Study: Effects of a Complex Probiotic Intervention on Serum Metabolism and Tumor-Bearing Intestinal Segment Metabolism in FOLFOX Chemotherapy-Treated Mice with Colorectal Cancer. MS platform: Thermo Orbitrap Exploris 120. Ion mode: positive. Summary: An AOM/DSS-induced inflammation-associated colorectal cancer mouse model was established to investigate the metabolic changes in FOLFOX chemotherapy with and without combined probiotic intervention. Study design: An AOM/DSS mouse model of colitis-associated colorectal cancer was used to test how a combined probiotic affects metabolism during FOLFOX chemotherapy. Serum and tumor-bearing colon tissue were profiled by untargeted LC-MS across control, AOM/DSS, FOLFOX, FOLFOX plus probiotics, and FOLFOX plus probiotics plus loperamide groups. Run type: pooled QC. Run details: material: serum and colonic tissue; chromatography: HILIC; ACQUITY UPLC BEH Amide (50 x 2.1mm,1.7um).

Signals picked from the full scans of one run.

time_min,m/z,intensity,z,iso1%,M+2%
4.16,496.341,9.8e4,-,-,-
4.16,182.081,9.8e4,-,-,-
4.16,703.576,9.0e4,-,-,-
4.16,418.051,8.1e4,-,-,-
4.16,414.786,7.4e4,-,-,-
4.16,155.045,6.9e4,-,-,-
4.17,305.146,8.9e5,-,-,-
4.17,177.106,1.7e5,-,-,-
4.17,337.143,1.7e5,-,-,-
4.17,284.870,1.7e5,-,-,-
4.17,168.077,1.2e5,-,-,-
4.17,300.844,1.2e5,-,-,-
4.17,150.058,1.1e5,-,-,-
4.17,404.819,9.5e4,-,-,-
4.18,365.174,2.2e5,-,-,-
4.18,164.921,2.1e5,-,-,-
4.18,180.894,1.3e5,-,-,-
4.18,285.120,9.2e4,-,-,-
4.20,232.141,7.6e5,1,7,-
4.20,203.139,2.8e5,-,-,-
4.20,247.129,2.7e5,1,13,-
4.20,188.176,1.5e5,-,-,-
4.20,163.050,8.1e4,-,-,-
4.21,140.093,3.5e5,-,-,-
4.21,351.159,3.1e5,1,16,-
4.21,174.135,2.7e5,-,-,-
4.21,156.068,1.3e5,-,-,-
4.21,174.098,8.2e4,-,-,-
4.22,233.113,2.2e5,-,-,-
4.22,173.021,1.3e5,-,-,-
4.22,253.203,7.0e4,-,-,-
4.24,327.080,4.6e5,-,-,-
4.24,305.098,4.3e5,-,-,-
4.24,180.088,3.0e5,-,-,-
4.25,212.043,2.1e5,-,-,-
4.26,143.082,9.2e4,-,-,-
4.26,128.954,8.6e4,-,-,-
4.28,426.247,4.1e5,1,20,-
4.28,266.160,3.2e5,-,-,-
4.28,331.045,3.1e5,-,-,-
4.28,304.162,1.8e5,-,-,-
4.28,293.098,1.5e5,-,-,-
4.30,597.787,3.6e5,2,57,-
4.32,171.096,3.5e5,-,-,-
4.33,272.172,1.4e5,-,-,-
4.33,204.134,1.1e5,-,-,-
4.34,551.239,9.0e4,-,-,-
4.36,289.126,1.8e5,-,-,-
4.37,369.225,2.2e5,1,16,-
4.37,124.087,1.9e5,-,-,-
4.38,198.135,1.7e5,-,-,-
4.38,537.224,7.8e4,-,-,-
4.40,269.115,8.4e4,-,-,-
4.41,277.104,9.7e4,-,-,-
4.42,255.134,2.5e5,1,14,-
4.42,156.949,9.5e4,-,-,-
4.44,404.176,3.8e5,1,21,-
4.45,225.124,7.1e5,1,12,-
4.45,712.832,3.8e5,2,69,-
4.45,662.308,3.0e5,2,61,-
4.45,332.193,1.1e5,-,-,-
4.45,239.139,1.0e5,-,-,-
4.45,239.187,6.8e4,-,-,-
4.47,337.172,1.7e6,1,13,2
4.47,156.070,2.4e5,-,-,-
4.48,110.071,1.7e6,-,-,-
4.48,83.060,1.1e6,-,-,-
4.48,295.150,2.1e5,-,-,-
4.48,108.056,1.2e5,-,-,-
4.51,178.059,1.3e5,-,-,-
4.52,783.335,1.4e5,-,-,-
4.52,791.847,6.8e4,-,-,-
4.52,187.144,6.7e4,-,-,-
4.53,278.135,6.9e4,-,-,-
4.55,233.150,1.1e6,-,-,-
4.55,156.068,2.2e5,-,-,-
4.55,790.883,1.1e5,2,78,-
4.55,740.359,1.1e5,2,79,-
4.56,820.870,1.9e6,2,79,-
4.56,831.861,3.0e5,2,68,-
4.56,861.386,2.3e5,2,85,-
4.56,291.156,1.4e5,-,-,-
4.56,386.125,9.0e4,-,-,-
4.56,288.088,7.2e4,-,-,-
4.56,839.847,7.2e4,2,105,-
4.56,263.161,7.1e4,-,-,-
4.56,842.850,6.8e4,2,96,-
4.57,770.346,4.9e5,2,83,-
4.57,205.118,1.1e5,-,-,-
4.57,781.336,7.5e4,2,88,-
4.59,359.125,2.4e5,1,16,-
4.59,415.136,6.6e4,-,-,-
4.60,898.920,1.0e6,2,93,-
4.60,606.943,3.2e5,3,97,-
4.60,599.616,2.3e5,3,93,-
4.60,318.203,1.3e5,-,-,-
4.60,909.911,1.2e5,2,76,-
4.60,1093.665,1.2e5,-,-,-
4.60,402.099,7.3e4,-,-,-
4.61,848.396,2.5e5,2,79,-
4.61,156.084,2.2e5,-,-,-
4.61,281.049,2.1e5,-,-,-
4.61,266.173,1.0e5,-,-,-
4.61,430.162,9.0e4,-,-,-
4.63,304.162,8.6e5,1,10,-
4.63,982.739,2.3e5,2,66,-
4.63,982.989,1.9e5,-,-,-
4.63,375.099,1.4e5,-,-,-
4.63,885.394,1.0e5,2,69,-
4.63,977.493,9.0e4,-,-,-
4.63,982.488,8.9e4,-,-,-
4.64,184.073,3.4e6,1,5,-
4.64,262.051,3.9e5,-,-,-
4.64,206.055,1.1e5,-,-,-
4.64,1094.039,1.0e5,1,61,-
4.64,239.002,1.0e5,-,-,-
4.64,1095.540,1.0e5,-,-,-
4.64,247.165,1.0e5,-,-,-
4.64,884.390,9.9e4,-,-,-
4.64,275.160,8.9e4,-,-,-
4.64,241.031,8.8e4,-,-,-
4.64,1095.915,7.3e4,2,72,-
4.64,1098.162,7.2e4,-,-,-
4.64,1094.164,6.9e4,-,-,-
4.65,293.171,2.0e5,-,-,-
4.65,217.155,1.8e5,-,-,-
4.65,1092.290,1.2e5,-,-,-
4.65,1093.915,8.3e4,-,-,-
4.65,1090.036,7.0e4,-,-,-
4.66,307.151,8.2e4,-,-,-
4.66,1090.164,6.9e4,-,-,-
4.68,276.156,4.9e5,1,12,-
4.68,1092.165,1.0e5,-,-,-
4.68,1092.041,8.8e4,-,-,-
4.68,1090.291,8.6e4,-,-,-
4.68,1096.038,8.5e4,2,70,-
4.69,221.150,8.5e5,1,9,-
4.69,1093.789,1.0e5,-,-,-
4.69,1095.664,7.8e4,-,-,-
4.69,973.929,6.8e4,-,-,-
4.70,289.140,1.8e5,1,18,-
4.70,1098.539,6.8e4,-,-,-
4.70,198.135,6.8e4,-,-,-
4.72,1092.417,1.5e5,-,-,-
4.73,110.071,2.0e6,-,-,-
4.73,156.085,2.1e5,-,-,-
4.73,70.065,2.0e5,-,-,-
4.73,427.096,1.7e5,-,-,-
4.73,204.147,1.1e5,-,-,-
4.74,318.130,1.5e5,1,18,-
4.74,399.145,1.2e5,-,-,-
4.74,1095.789,8.1e4,-,-,-
4.74,200.023,7.4e4,-,-,-
4.76,152.071,1.5e5,-,-,-
4.76,613.159,1.0e5,-,-,-
4.76,664.787,8.2e4,-,-,-
4.76,1094.667,6.7e4,-,-,-
4.77,242.642,2.1e6,2,23,-
4.77,484.277,3.5e5,-,-,-
4.77,157.074,3.1e5,-,-,-
4.77,186.099,1.0e5,-,-,-
4.78,323.066,1.3e5,-,-,-
4.78,95.060,1.3e5,-,-,-
4.78,111.075,1.1e5,-,-,-
4.79,205.155,7.2e5,1,10,-
4.79,82.053,7.4e4,-,-,-
4.81,115.087,1.8e6,1,5,-
4.81,218.150,2.1e5,-,-,-
4.82,156.070,1.9e5,-,-,-
4.82,279.686,1.4e5,2,33,-
4.83,70.065,7.8e5,-,-,-
4.83,971.597,1.3e5,-,-,-
4.83,367.056,1.0e5,-,-,-
4.83,973.819,9.1e4,-,-,-
4.83,175.101,7.3e4,-,-,-
4.85,1090.416,1.1e5,1,51,-
4.86,1093.293,1.9e5,-,-,-
4.86,301.153,1.3e5,-,-,-
4.86,874.439,1.1e5,-,-,-
4.87,189.135,1.4e6,-,-,-
4.87,188.139,9.9e5,1,9,-
4.87,1039.023,8.4e4,-,-,-
4.87,216.134,8.3e4,-,-,-
4.87,1038.898,8.0e4,-,-,-
4.87,1038.772,7.4e4,-,-,-
4.88,191.139,2.3e6,-,-,-
4.88,174.124,4.5e5,-,-,-
4.88,175.106,1.8e5,-,-,-
4.88,297.145,1.4e5,-,-,-
4.88,175.135,1.3e5,-,-,-
4.88,876.441,1.3e5,-,-,-
4.88,876.042,1.2e5,-,-,-
4.88,973.377,6.8e4,3,102,-
4.89,1092.670,2.5e5,-,-,-
4.89,521.022,1.9e5,2,51,-
4.89,1090.792,1.9e5,-,-,-
4.89,874.640,1.3e5,-,-,-
4.89,197.101,1.1e5,-,-,-
4.89,1097.915,6.6e4,-,-,-
4.91,240.111,2.9e5,-,-,-
4.91,1090.669,2.0e5,-,-,-
4.91,521.272,1.7e5,-,-,-
4.91,190.138,1.1e5,-,-,-
4.91,1095.167,1.0e5,-,-,-
4.91,969.595,7.3e4,-,-,-
4.92,176.116,8.4e5,-,-,-
4.92,260.197,2.6e5,-,-,-
4.92,192.142,2.1e5,-,-,-
4.92,1092.545,2.0e5,-,-,-
4.92,157.108,1.7e5,-,-,-
4.92,1090.917,1.6e5,-,-,-
4.92,272.018,1.4e5,-,-,-
4.92,973.489,8.0e4,-,-,-
4.92,253.096,7.9e4,-,-,-
4.92,260.172,7.6e4,-,-,-
4.93,158.092,3.7e5,-,-,-
4.93,1092.920,2.7e5,2,68,-
4.93,319.162,2.6e5,1,15,-
4.93,1093.169,2.5e5,-,-,-
4.93,1092.795,2.5e5,-,-,-
4.93,1090.542,1.8e5,2,77,-
4.93,876.141,1.6e5,-,-,-
4.93,1095.417,1.0e5,-,-,-
4.93,1091.167,9.2e4,-,-,-
4.93,971.265,8.6e4,-,-,-
4.93,973.266,8.0e4,3,103,-
4.93,1091.292,7.6e4,2,77,-
4.93,1098.413,7.3e4,-,-,-
4.93,1094.416,7.1e4,-,-,-
4.94,971.709,1.3e5,-,-,-
4.94,874.540,1.1e5,-,-,-
4.94,875.942,7.9e4,-,-,-
4.96,191.077,1.8e5,-,-,-
4.96,876.241,1.6e5,-,-,-
4.96,169.094,1.2e5,-,-,-
4.96,972.040,6.7e4,-,-,-
4.97,130.086,2.7e6,1,7,-
4.97,84.081,8.2e5,1,5,-
4.97,1093.045,2.2e5,2,72,-
4.97,876.341,1.8e5,-,-,-
4.97,971.821,1.4e5,-,-,-
4.97,175.103,9.1e4,-,-,-
4.97,391.961,8.8e4,-,-,-
4.97,874.338,8.7e4,2,84,-
4.97,969.706,8.7e4,-,-,-
4.97,1039.145,7.4e4,-,-,-
4.98,175.132,2.0e5,-,-,-
4.98,144.102,1.3e5,-,-,-
4.98,148.110,8.0e4,-,-,-
4.98,973.155,6.9e4,-,-,-
4.99,876.639,8.5e4,-,-,-
5.00,971.487,1.2e5,-,-,-
5.00,1096.162,8.2e4,-,-,-
5.02,357.250,1.1e6,1,18,-
5.02,175.111,5.0e5,-,-,-
5.02,179.129,1.3e5,-,-,-
5.03,161.129,2.4e6,1,8,-
5.03,208.156,1.9e5,-,-,-
5.03,408.181,7.3e4,-,-,-
5.03,174.973,6.9e4,-,-,-
5.04,876.540,1.1e5,-,-,-
5.04,971.376,1.0e5,-,-,-
5.04,1038.648,7.2e4,-,-,-
5.07,369.250,2.0e5,-,-,-
5.07,874.738,9.5e4,-,-,-
5.07,876.738,6.9e4,-,-,-
5.09,175.143,1.5e6,1,9,-
5.09,151.626,3.0e5,2,13,-
5.09,971.929,8.3e4,-,-,-
5.11,309.166,1.7e6,1,13,-
5.11,298.188,3.0e5,1,16,-
5.11,98.060,8.8e4,-,-,-
5.12,106.086,1.5e5,-,-,-
5.12,228.090,1.1e5,-,-,-
5.13,109.076,1.1e5,-,-,-
5.13,158.165,7.4e4,-,-,-
5.17,74.060,6.5e5,-,-,-
5.17,104.071,5.2e5,-,-,-
5.17,223.045,7.5e4,-,-,-
5.18,156.069,1.2e5,-,-,-
5.18,151.062,9.9e4,-,-,-
5.19,197.989,1.0e5,-,-,-
5.19,316.189,7.2e4,-,-,-
5.21,301.141,1.3e5,-,-,-
5.22,206.152,1.3e5,2,28,-
5.23,250.178,1.4e5,-,-,-
5.25,202.180,1.3e5,-,-,-
5.25,156.070,9.1e4,-,-,-
5.25,616.178,9.0e4,-,-,-
5.25,151.123,8.6e4,-,-,-
5.26,83.060,1.5e6,1,5,-
5.26,165.139,8.3e4,-,-,-
5.26,191.154,8.1e4,-,-,-
5.29,146.081,2.3e5,1,9,-
5.29,120.081,1.6e5,-,-,-
5.29,177.139,8.9e4,-,-,-
5.31,663.455,7.8e4,1,45,-
5.34,122.081,1.0e6,-,-,-
5.41,246.197,9.1e4,-,-,-
5.42,130.159,4.6e5,1,9,-
5.48,260.213,1.0e5,-,-,-
5.58,250.988,1.1e5,-,-,-
5.72,647.461,1.2e5,1,44,11
5.73,338.343,2.1e5,1,23,-
5.98,74.097,2.1e6,-,-,-
